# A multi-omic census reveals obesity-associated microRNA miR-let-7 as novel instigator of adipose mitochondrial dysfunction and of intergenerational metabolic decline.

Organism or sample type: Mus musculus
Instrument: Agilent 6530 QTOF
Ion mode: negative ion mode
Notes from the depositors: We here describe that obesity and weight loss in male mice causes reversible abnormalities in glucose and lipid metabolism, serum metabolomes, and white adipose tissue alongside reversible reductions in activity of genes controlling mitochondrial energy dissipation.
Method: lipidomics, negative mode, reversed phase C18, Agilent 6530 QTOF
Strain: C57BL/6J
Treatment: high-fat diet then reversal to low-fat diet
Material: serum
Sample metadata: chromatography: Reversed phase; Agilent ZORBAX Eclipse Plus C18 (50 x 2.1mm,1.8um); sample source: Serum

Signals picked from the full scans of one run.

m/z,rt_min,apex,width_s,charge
352.211,9.14,1.3e3,52,-
302.999,9.14,1.1e3,36,-
383.173,9.15,1.3e3,20,-
240.092,9.15,1.2e3,4,-
376.100,9.16,2.0e3,119,-
523.002,9.16,1.5e3,71,-
234.975,9.16,1.4e3,18,-
403.119,9.16,1.4e3,29,-
138.019,9.16,1.3e3,18,-
375.177,9.16,1.3e3,31,-
649.006,9.16,1.2e3,6,-
203.100,9.16,1.1e3,22,-
297.085,9.18,1.3e3,2,-
744.997,9.18,1.2e3,9,-
253.031,9.20,1.8e3,23,-
489.282,9.20,1.5e3,98,-
203.025,9.20,1.4e3,3,-
225.018,9.21,1.7e3,10,-
423.133,9.21,1.3e3,13,-
142.117,9.21,1.1e3,2,-
752.711,9.22,2.9e3,7,1
202.030,9.22,1.4e3,26,-
202.985,9.22,1.2e3,19,-
389.289,9.23,1.8e3,110,-
454.117,9.23,1.5e3,147,-
181.070,9.23,1.4e3,7,-
159.076,9.24,1.7e3,14,-
560.990,9.24,1.1e3,56,-
782.722,9.25,2.8e3,9,1
397.225,9.25,1.4e3,76,-
739.699,9.26,1.6e3,10,-
836.695,9.26,1.5e3,8,1
720.684,9.26,1.4e3,8,1
233.029,9.26,1.2e3,11,-
808.740,9.27,1.7e3,3,1
520.967,9.27,1.4e3,53,-
311.170,9.27,1.2e3,19,-
722.699,9.28,2.4e3,11,1
219.005,9.28,2.0e3,33,-
758.676,9.28,1.4e3,9,-
724.995,9.28,1.1e3,58,-
808.735,9.29,1.8e3,9,-
121.031,9.29,1.7e3,75,-
422.995,9.29,1.1e3,32,-
179.056,9.30,1.7e3,36,-
240.097,9.30,1.6e3,23,-
239.002,9.30,1.1e3,4,-
217.121,9.31,2.5e3,12,-
159.109,9.31,1.1e3,16,-
203.026,9.32,1.7e3,40,-
364.976,9.32,1.3e3,26,-
227.201,9.32,1.2e3,8,-
220.999,9.34,1.5e3,24,-
401.135,9.34,1.5e3,16,-
182.989,9.34,1.2e3,22,-
160.059,9.35,1.1e3,28,-
238.997,9.35,1.3e3,8,-
269.088,9.36,1.9e3,30,-
309.176,9.37,2.2e3,5,-
101.018,9.37,1.4e3,3,-
499.172,9.37,1.3e3,4,-
358.997,9.38,2.2e3,31,-
202.028,9.38,1.2e3,5,-
269.243,9.39,1.3e3,14,-
403.119,9.40,1.3e3,29,-
181.067,9.40,1.2e3,6,-
288.012,9.40,1.6e3,7,-
233.030,9.40,1.2e3,11,-
826.996,9.40,1.1e3,51,-
299.145,9.41,1.6e3,8,-
223.140,9.43,2.8e3,2,-
209.004,9.43,2.8e3,224,-
113.070,9.43,2.4e3,5,-
234.977,9.43,1.3e3,15,-
423.135,9.43,1.3e3,9,-
520.959,9.44,1.2e3,3,-
284.992,9.44,1.1e3,7,-
100.999,9.45,2.0e3,10,-
269.091,9.45,1.8e3,12,-
387.186,9.45,1.5e3,6,-
423.125,9.45,1.3e3,3,-
511.017,9.46,1.1e3,52,-
159.110,9.46,1.1e3,3,-
766.728,9.47,2.6e3,8,-
138.020,9.47,1.4e3,10,-
649.016,9.47,1.4e3,7,-
219.004,9.48,1.8e3,14,-
134.045,9.48,1.3e3,11,-
198.974,9.48,1.3e3,37,-
766.978,9.48,1.2e3,37,-
283.031,9.49,2.7e3,111,-
225.019,9.49,1.7e3,6,-
499.034,9.49,1.2e3,23,-
767.731,9.49,1.5e3,9,-
356.965,9.49,1.3e3,48,-
284.988,9.49,1.1e3,8,-
277.185,9.50,1.5e3,7,-
98.940,9.50,1.4e3,47,-
325.181,9.50,1.3e3,20,-
341.109,9.51,2.2e3,39,-
736.714,9.51,1.3e3,10,1
560.987,9.51,1.1e3,4,-
613.005,9.54,2.5e3,290,-
337.230,9.54,1.4e3,6,-
269.087,9.54,2.4e3,9,-
796.737,9.54,1.7e3,8,1
396.984,9.54,1.2e3,42,-
225.997,9.54,1.2e3,8,-
305.160,9.55,2.3e3,3,-
376.103,9.55,1.7e3,4,-
302.998,9.55,1.1e3,13,-
499.033,9.56,1.4e3,11,-
181.070,9.56,1.3e3,12,-
161.043,9.56,1.2e3,17,-
309.172,9.57,1.9e3,13,-
955.021,9.57,1.1e3,42,-
487.306,9.58,1.2e3,16,-
113.070,9.59,2.5e3,6,-
389.026,9.59,1.4e3,37,-
430.155,9.59,1.3e3,90,-
171.097,9.59,1.1e3,8,-
297.082,9.59,1.5e3,28,-
192.959,9.59,1.3e3,86,-
269.244,9.59,1.1e3,7,-
341.109,9.60,2.0e3,5,-
358.999,9.61,2.1e3,9,-
225.019,9.61,1.9e3,5,-
421.156,9.61,1.8e3,65,-
375.177,9.61,1.5e3,19,-
471.025,9.61,1.2e3,30,-
274.962,9.61,1.1e3,23,-
217.121,9.64,2.6e3,5,-
523.002,9.64,1.7e3,43,-
181.066,9.64,1.2e3,4,-
390.002,9.64,1.2e3,38,-
449.000,9.65,2.6e3,80,-
219.004,9.65,1.5e3,5,-
365.032,9.66,1.8e3,5,-
777.009,9.66,1.3e3,88,-
687.005,9.66,1.3e3,47,-
642.995,9.66,1.2e3,86,-
605.003,9.67,1.6e3,65,-
240.095,9.67,1.4e3,19,-
423.130,9.67,1.3e3,4,-
382.131,9.67,1.2e3,22,-
146.970,9.67,1.1e3,7,-
283.029,9.68,2.8e3,7,-
309.175,9.68,2.3e3,18,-
299.146,9.68,1.3e3,3,-
101.003,9.69,2.0e3,6,-
227.198,9.69,1.4e3,19,-
195.081,9.69,1.4e3,24,-
234.974,9.70,1.2e3,10,-
949.016,9.70,1.1e3,4,-
253.033,9.72,1.8e3,9,-
225.016,9.72,1.8e3,10,-
301.007,9.72,1.6e3,15,-
220.999,9.73,1.9e3,10,-
225.993,9.73,1.2e3,9,-
142.115,9.73,1.2e3,5,-
422.130,9.74,3.3e3,244,-
238.996,9.74,1.3e3,13,-
156.028,9.74,1.1e3,58,-
337.228,9.75,1.7e3,49,-
181.069,9.75,1.3e3,11,-
811.750,9.75,1.1e3,4,-
966.000,9.76,1.2e3,29,-
155.001,9.77,3.0e3,17,-
423.134,9.77,1.4e3,19,-
415.305,9.77,1.3e3,42,-
381.160,9.77,1.1e3,3,-
276.991,9.78,2.9e3,144,-
358.996,9.78,2.0e3,22,-
766.727,9.78,2.3e3,9,1
179.059,9.78,1.3e3,5,-
337.231,9.78,1.3e3,4,-
864.728,9.78,1.2e3,6,1
810.754,9.79,2.3e3,9,1
750.731,9.79,1.9e3,9,1
256.235,9.82,2.1e3,97,-
441.003,9.82,1.8e3,8,-
219.006,9.82,1.5e3,13,-
777.007,9.82,1.3e3,15,-
225.997,9.82,1.1e3,16,-
217.121,9.83,2.6e3,21,-
98.942,9.83,1.2e3,4,-
340.124,9.84,1.6e3,127,-
240.978,9.84,1.6e3,65,-
302.998,9.84,1.2e3,15,-
520.969,9.85,1.6e3,8,-
465.015,9.85,1.1e3,14,-
602.970,9.86,1.4e3,5,-
234.976,9.86,1.3e3,13,-
731.011,9.86,1.3e3,68,-
446.976,9.86,1.2e3,3,-
297.082,9.87,1.9e3,37,-
783.019,9.87,1.5e3,68,-
146.968,9.88,1.3e3,9,-
489.284,9.89,1.6e3,13,-
142.115,9.89,1.2e3,3,-
